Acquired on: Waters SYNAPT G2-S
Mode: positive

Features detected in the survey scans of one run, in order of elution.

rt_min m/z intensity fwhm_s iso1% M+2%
0.71 158.9643 5.5e4 17 - -
0.77 203.0529 4.2e5 20 - -
0.77 144.1021 6.6e4 17 - -
0.77 118.0864 3.4e4 20 - -
0.77 164.9301 1.4e4 17 - -
0.77 162.1127 1.1e4 12 - -
0.77 365.1050 4.1e3 20 - -
0.91 635.1393 3.4e4 24 - -
0.91 169.0358 2.0e4 12 - -
0.91 657.1205 1.3e4 20 - -
0.91 158.1179 1.1e4 17 - -
0.91 166.0863 1.0e4 15 - -
0.91 145.0498 5.8e3 13 - -
0.99 137.0460 1.5e4 20 - -
0.99 236.9979 1.1e4 15 7 -
0.99 556.1358 3.6e3 17 - -
1.05 215.0163 3.6e4 17 6 -
1.05 153.0408 1.6e4 17 6 -
1.05 201.9560 1.1e4 20 11 -
1.05 217.1047 5.3e3 45 - -
1.05 128.9860 3.7e3 20 - -
1.05 136.0140 3.5e3 17 - -
1.05 110.9757 3.5e3 28 - -
1.11 307.0828 1.6e5 15 26 -
1.11 613.1572 1.2e5 15 24 13
1.11 130.0501 6.5e4 15 6 -
1.11 484.1152 5.4e4 15 19 12
1.11 355.0736 5.2e4 15 13 10
1.11 308.0869 4.4e4 15 6 3
1.11 275.5671 3.3e4 15 23 -
1.11 298.5697 3.2e4 15 25 -
1.11 269.5672 1.4e4 15 24 -
1.11 538.1253 1.4e4 15 27 13
1.11 326.0562 1.3e4 15 30 -
1.11 409.0834 1.2e4 15 20 11
1.11 136.0758 1.1e4 15 - -
1.11 242.5619 1.1e4 15 - -
1.11 231.0437 8.6e3 15 - -
1.11 243.0433 7.3e3 15 - -
1.11 123.0442 6.7e3 15 - -
1.11 119.0493 6.7e3 15 - -
1.11 666.0687 6.6e3 15 - -
1.11 267.0554 6.1e3 20 - -
1.11 257.0769 5.5e3 15 - -
1.11 651.1051 5.3e3 15 24 -
1.11 179.0485 5.1e3 15 - -
1.11 290.0570 4.5e3 15 - -
1.11 381.0873 4.0e3 15 - -
1.11 147.0442 3.9e3 15 - -
1.11 361.0017 3.8e3 15 - -
1.11 182.0814 3.7e3 15 - -
1.11 235.0206 3.4e3 20 - -
1.19 330.0725 9.9e3 25 13 -
1.19 333.0859 9.7e3 13 - -
1.32 156.9808 1.1e4 16 - -
1.46 218.1388 7.9e3 33 - -
1.52 137.0459 1.4e4 16 - -
1.52 291.0697 4.6e3 16 - -
1.52 152.0570 4.0e3 16 - -
1.57 160.0759 3.4e4 15 9 -
1.65 136.0619 2.1e4 16 3 -
1.65 268.1038 1.6e4 16 - -
1.79 153.0409 1.3e4 13 - -
1.85 130.0500 1.2e4 17 - -
1.85 173.0796 4.1e3 25 - -
1.93 120.0810 2.9e5 12 - -
1.93 166.0865 2.6e4 15 - -
1.99 188.0708 3.6e5 12 - -
1.99 146.0603 1.5e5 12 - -
1.99 217.1047 5.5e4 12 - -
1.99 144.0808 5.2e4 12 - -
1.99 118.0653 4.0e4 12 - -
1.99 339.0549 2.0e4 17 - -
1.99 132.0808 8.7e3 17 - -
1.99 142.0652 8.4e3 12 - -
1.99 117.0573 5.8e3 12 - -
1.99 210.0128 5.3e3 20 - -
1.99 130.0654 4.2e3 12 - -
1.99 160.0758 4.1e3 12 - -
2.05 225.0732 4.3e3 20 - -
2.13 136.0759 3.7e3 25 - -
2.13 213.1098 3.4e3 29 - -
2.19 225.1098 1.0e4 17 - -
2.33 133.0861 3.4e3 34 - -
2.41 820.8660 8.4e5 16 - -
2.41 223.0940 6.5e3 20 - -
2.47 770.8438 2.5e5 25 - -
2.47 215.1256 8.6e3 17 - -
2.67 357.8961 7.1e3 12 - -
2.75 653.8276 1.5e4 13 - -
2.75 784.3928 1.3e4 17 - -
2.75 653.9965 9.6e3 21 - -
2.80 209.0783 1.5e4 17 - -
3.08 241.1044 4.3e4 20 - -
3.35 780.5911 5.5e3 12 - -
3.35 780.7919 5.5e3 12 - -
3.35 650.8275 3.8e3 12 - -
3.35 780.9924 3.8e3 12 - -
3.41 499.1894 5.2e3 16 - -
3.47 239.0889 4.9e3 15 - -
3.55 273.1672 5.6e3 20 16 -
3.55 188.0707 5.2e3 23 - -
3.61 229.1411 4.2e3 25 - -
3.61 439.1694 3.9e3 16 - -
4.21 179.0641 6.5e4 16 - -
4.21 185.1148 6.6e3 16 - -
4.29 549.1830 1.8e4 20 18 68
4.41 255.1205 3.9e4 36 11 -
4.41 215.1280 1.2e4 12 13 -
4.49 139.0070 1.0e4 12 - -
4.49 171.1017 4.5e3 15 - -
4.49 140.0687 4.3e3 16 - -
4.49 413.2653 3.4e3 223 - -
5.01 113.9638 9.5e3 320 - -
5.23 233.1147 1.1e4 23 - -
5.42 755.3679 3.8e4 16 54 -
5.42 755.1181 2.6e4 16 128 -
5.48 195.9123 3.6e3 214 - -
5.62 137.9877 4.6e3 252 11 -
5.62 233.0783 3.7e3 12 - -
5.90 715.1966 7.4e3 17 - -
5.90 715.3671 6.7e3 17 - -
5.96 846.6937 2.3e4 21 - -
5.96 824.5364 1.2e4 17 - -
6.04 748.3763 1.0e4 21 - -
6.04 139.9881 5.2e3 248 - -
6.24 849.0621 1.1e4 16 - -
6.24 847.6033 1.0e4 21 - -
6.24 849.1460 8.7e3 21 69 -
6.24 846.8333 8.3e3 12 - -
6.24 849.6952 7.7e3 25 - -
6.24 847.0146 7.3e3 21 - -
6.24 846.9662 7.1e3 25 - -
6.24 849.4169 6.1e3 30 189 -
6.24 849.3784 4.5e3 42 - -
6.24 849.3276 4.4e3 51 138 -
6.24 779.7627 4.4e3 30 - -
6.24 846.9161 4.1e3 35 - -
6.30 797.3076 2.9e4 17 - -
6.30 841.4340 2.4e4 16 - -
6.30 797.2588 2.2e4 17 - -
6.30 757.4906 2.1e4 12 - -
6.30 841.6555 1.7e4 16 - -
6.30 821.4099 1.6e4 16 - -
6.30 797.4661 1.6e4 17 53 -
6.30 792.4195 1.1e4 21 - -
6.30 765.3927 9.2e3 17 - -
6.30 805.3635 8.2e3 35 - -
6.30 849.8779 7.5e3 25 - -
6.30 848.9702 7.3e3 21 - -
6.30 794.2004 4.7e3 30 - -
6.30 847.3240 4.4e3 34 180 -
6.30 846.6072 4.1e3 37 - -
6.39 759.0125 1.3e4 14 - -
6.39 758.9662 1.2e4 17 - -
6.39 842.7595 7.5e3 22 - -
6.39 794.4176 5.3e3 30 - -
6.39 799.1620 4.4e3 42 - -
6.39 847.4957 3.9e3 46 - -
6.39 810.4065 3.6e3 26 161 -
6.39 844.2659 3.6e3 46 - -
6.45 798.4116 1.1e4 22 - -
6.45 840.5416 8.0e3 17 - -
6.45 842.7077 6.0e3 37 - -
6.45 847.2385 5.9e3 46 - -
6.53 845.6965 7.9e4 26 - -
6.53 845.8786 7.9e4 21 - -
6.53 845.6039 5.9e4 30 - -
6.53 845.4283 1.5e4 25 55 -
6.68 848.0502 6.7e3 42 - -
6.68 824.3370 5.2e3 21 - -
6.68 848.4572 4.3e3 25 121 -
6.68 848.2240 4.3e3 46 - -
6.74 848.1013 1.4e4 21 - -
6.74 847.8953 1.3e4 12 - -
6.74 823.1258 1.3e4 26 - -
6.74 848.0111 9.0e3 21 75 -
6.74 799.4745 7.9e3 30 - -
6.74 847.9800 7.9e3 21 - -
6.74 823.0989 7.7e3 16 - -
6.74 799.6642 7.1e3 16 - -
6.74 823.0117 7.0e3 21 - -
6.74 823.0662 7.0e3 12 - -
6.74 848.0698 6.6e3 21 - -
6.74 848.6855 5.5e3 21 - -
6.74 823.9573 4.7e3 30 - -
6.74 799.5686 4.6e3 30 - -
7.17 261.1096 3.7e4 16 - -
7.37 250.1776 8.8e3 13 - -
7.51 513.3129 7.9e3 13 54 -
7.51 535.3234 6.8e3 26 52 -
7.51 491.8007 4.5e3 29 - -
7.57 355.2626 9.8e4 17 - -
7.57 257.1746 4.4e4 21 - -
7.57 271.1883 8.7e3 17 - -
7.57 171.1013 5.0e3 13 - -
7.66 608.3725 6.6e3 12 73 -
7.78 557.3368 4.0e3 21 - -
7.86 469.2853 7.4e3 13 - -
7.86 367.2077 5.8e3 16 - -
7.92 586.3578 1.4e4 17 61 -
7.92 630.3839 7.6e3 17 - -
7.92 608.8723 7.0e3 17 51 -
7.92 605.8936 4.6e3 21 - -
8.00 520.3191 2.1e4 29 - -
8.00 542.3320 1.7e4 17 61 -
8.00 564.3446 1.3e4 17 59 -
8.00 703.4314 8.0e3 26 72 -
8.00 447.2675 6.0e3 26 - -
8.00 725.4479 6.0e3 29 - -
8.00 461.9420 5.7e3 26 101 -
8.00 539.8549 4.8e3 21 67 -
8.00 491.6283 4.3e3 24 - -
8.00 561.8683 4.2e3 24 56 -
8.06 615.3799 3.0e4 16 64 -
8.06 637.3922 2.6e4 17 65 -
8.06 454.2807 2.3e4 26 38 -
8.06 498.3066 2.2e4 22 53 -
8.06 476.2940 2.0e4 26 56 -
8.06 659.4057 1.8e4 21 63 -
8.06 681.4179 1.2e4 14 80 -
8.06 612.9016 1.1e4 21 60 -
8.06 634.9136 9.1e3 21 67 -
8.06 115.9642 7.9e3 131 - -
8.06 539.9877 7.3e3 38 82 -
8.06 656.9273 7.2e3 17 73 -
8.06 623.3674 5.5e3 17 - -
8.06 604.3888 5.2e3 17 - -
8.06 678.9408 4.8e3 26 - -
8.06 584.3506 4.5e3 22 - -
8.06 648.4168 3.5e3 33 - -
8.14 571.3536 4.3e4 12 69 -
8.14 593.3647 3.5e4 21 61 -
8.14 568.8764 1.5e4 25 - -
8.14 495.9648 1.5e4 21 65 -
8.14 432.2680 1.3e4 17 - -
8.14 732.4534 1.3e4 16 74 -
8.14 590.8885 1.2e4 25 64 -
8.14 510.6401 1.1e4 21 81 -
8.14 579.3413 8.9e3 21 - -
8.14 525.3161 7.9e3 21 72 -
8.14 603.3640 7.8e3 30 58 -
8.14 776.4797 5.0e3 26 83 -
8.14 730.4750 4.8e3 25 - -
8.14 632.7137 3.7e3 33 - -
8.21 505.3135 5.4e4 16 47 -
8.21 549.3383 5.3e4 35 48 -
8.21 527.3277 5.0e4 21 53 -
8.21 666.4136 4.6e4 12 70 -
8.21 688.4271 2.8e4 21 68 -
8.21 663.9356 2.1e4 21 67 -
8.21 710.4398 1.9e4 21 72 -
8.21 481.2898 1.6e4 25 69 -
8.21 466.6142 1.4e4 21 72 -
8.21 451.9393 1.3e4 26 - -
8.21 685.9497 1.3e4 21 74 -
8.21 707.9600 9.4e3 30 79 -
8.21 574.0115 8.8e3 38 105 -
8.21 588.6887 8.7e3 26 77 -
8.21 535.3156 8.7e3 17 - -
8.21 674.4034 8.2e3 12 - -
8.21 655.4194 7.8e3 25 - -
8.21 696.4184 7.6e3 12 - -
8.21 827.5130 6.2e3 17 - -
8.21 677.4344 6.2e3 12 - -
8.21 516.3367 6.1e3 21 - -
8.21 699.4478 3.8e3 21 - -
8.27 542.3226 1.7e5 12 - -
8.27 622.3875 8.0e4 16 63 -
8.27 600.3749 7.7e4 12 61 -
8.27 644.4007 5.3e4 21 68 -
8.27 483.3021 4.8e4 25 - -
8.27 515.3125 2.6e4 21 86 -
8.27 619.9094 2.5e4 25 - -
8.27 597.8966 2.4e4 26 - -
8.27 641.9228 2.1e4 25 67 -
8.27 529.9874 2.0e4 21 89 -
8.27 761.4743 1.9e4 12 88 -
8.27 544.6629 1.5e4 17 82 -
8.27 783.4877 1.5e4 25 64 -
8.27 652.3915 1.2e4 30 36 -
8.27 611.3932 1.1e4 25 - -
8.27 559.3378 1.1e4 12 95 -
8.27 100.9570 1.1e4 136 - -
8.27 622.7101 1.0e4 35 77 -
8.27 633.4103 8.7e3 16 - -
8.27 758.9932 8.6e3 35 - -
8.27 805.4987 8.6e3 33 - -
8.27 630.8795 7.9e3 30 60 -
8.27 637.7187 5.7e3 38 - -
8.27 560.3402 4.4e3 30 - -
8.35 556.3488 9.3e4 14 - -
8.35 578.3618 8.4e4 17 60 -
8.35 695.4348 6.0e4 14 69 -
8.35 717.4482 3.8e4 21 76 -
8.35 575.8838 2.5e4 26 - -
8.35 739.4605 2.3e4 17 73 -
8.35 564.0101 2.3e4 26 144 -
8.35 518.3249 2.3e4 21 - -
8.35 693.4580 2.1e4 21 - -
8.35 608.3669 2.0e4 26 24 -
8.35 139.9880 1.9e4 126 - -
8.35 578.6855 1.9e4 21 94 -
8.35 500.6367 1.9e4 21 89 -
8.35 486.2962 1.8e4 26 51 -
8.35 714.9701 1.7e4 21 - -
8.35 593.6954 1.3e4 16 - -
8.35 608.0361 1.0e4 26 - -
8.35 706.4559 8.4e3 42 - -
8.35 577.3635 7.8e3 39 - -
8.35 728.4667 6.6e3 21 - -
8.35 606.3817 6.3e3 42 - -
8.35 259.1696 5.5e3 37 - -
8.35 215.8894 4.1e3 89 - -
8.35 587.3512 4.1e3 25 - -
8.35 243.8841 3.9e3 98 - -
8.35 771.4684 3.7e3 30 - -
8.41 494.3231 2.3e5 17 - -
8.41 651.4086 1.1e5 21 61 -
8.41 534.3358 8.3e4 25 - -
8.41 512.3230 7.2e4 12 - -
8.41 673.4219 7.1e4 21 72 -
8.41 648.9309 4.0e4 25 71 -
8.41 534.6593 3.3e4 21 83 -
8.41 519.9839 3.0e4 17 - -
8.41 670.9440 2.8e4 25 77 -
8.41 549.6682 2.3e4 30 - -
8.41 790.4959 2.1e4 21 83 -
8.41 640.4146 2.0e4 25 - -
8.41 456.6112 1.8e4 21 - -
8.41 612.7070 1.6e4 34 90 -
8.41 359.2398 1.5e4 12 - -
8.41 681.4101 1.4e4 14 - -
8.41 627.3836 1.3e4 21 105 -
8.41 812.5090 1.3e4 21 - -
8.41 662.4315 1.2e4 21 - -
8.41 550.0041 1.1e4 21 - -
8.41 788.0173 1.0e4 25 - -
8.41 642.0584 7.2e3 21 - -
8.41 626.3986 6.0e3 52 - -
8.41 657.4018 5.5e3 42 - -
8.41 810.5317 5.3e3 21 - -
8.41 798.4884 5.0e3 38 - -
8.41 727.4427 4.2e3 42 - -
8.41 618.3705 3.5e3 35 - -
8.50 607.3824 1.2e5 14 62 -
8.50 629.3958 8.2e4 18 65 -
8.50 724.4558 5.9e4 14 73 -
8.50 746.4689 3.9e4 22 77 -
8.50 490.6334 2.9e4 22 - -
8.50 768.4828 2.8e4 22 78 -
8.50 583.3577 2.6e4 18 78 -
8.50 722.4798 2.5e4 22 - -
8.50 596.3866 2.4e4 26 - -
8.50 637.3836 1.6e4 22 48 -
8.50 598.0325 1.4e4 22 107 -
8.50 735.4770 8.7e3 26 - -
8.50 661.4064 8.6e3 35 80 -
8.50 754.4626 8.3e3 30 73 -
8.50 584.3610 6.9e3 12 - -
8.50 639.3926 6.8e3 43 - -
8.50 189.1485 4.9e3 51 - -
8.50 785.4833 4.5e3 34 - -
8.50 676.0813 4.3e3 39 - -
8.50 281.1834 3.9e3 34 - -
8.50 625.3733 3.6e3 35 - -
8.56 568.3383 4.7e5 26 - -
8.56 563.3563 1.1e5 21 59 -
8.56 680.4296 1.0e5 13 66 -
8.56 585.3696 1.0e5 26 24 -
8.56 702.4428 7.4e4 26 69 -
8.56 677.9513 4.5e4 13 71 -
8.56 539.3312 3.7e4 13 77 -
8.56 699.9645 3.4e4 26 - -
8.56 554.0067 3.2e4 21 91 -
8.56 797.5025 2.8e4 16 - -
8.56 568.6820 2.6e4 26 89 -
8.56 476.2920 2.4e4 26 - -
8.56 669.4368 2.0e4 16 - -
8.56 819.5158 1.8e4 26 85 -
8.56 632.0542 1.5e4 18 97 -
8.56 691.4509 1.5e4 21 - -
8.56 646.7306 1.1e4 35 109 -
8.56 711.4384 9.8e3 38 - -
8.56 141.9834 7.6e3 131 - -
8.56 145.1225 7.4e3 60 - -
8.56 594.3569 6.9e3 26 - -
8.56 683.4177 5.9e3 43 - -
8.56 829.5111 4.3e3 37 - -
8.64 636.4030 1.4e5 13 65 -
8.64 658.4163 1.0e5 21 70 -
8.64 541.3436 8.0e4 13 22 -
8.64 633.9251 5.7e4 13 - -
8.64 753.4755 5.4e4 18 75 -
8.64 655.9381 4.5e4 13 - -
8.64 509.9803 4.0e4 13 85 -
8.64 524.6554 3.6e4 25 81 -
8.64 775.4900 3.6e4 25 82 -
8.64 588.0288 2.8e4 25 100 -
8.64 751.4988 2.4e4 13 - -
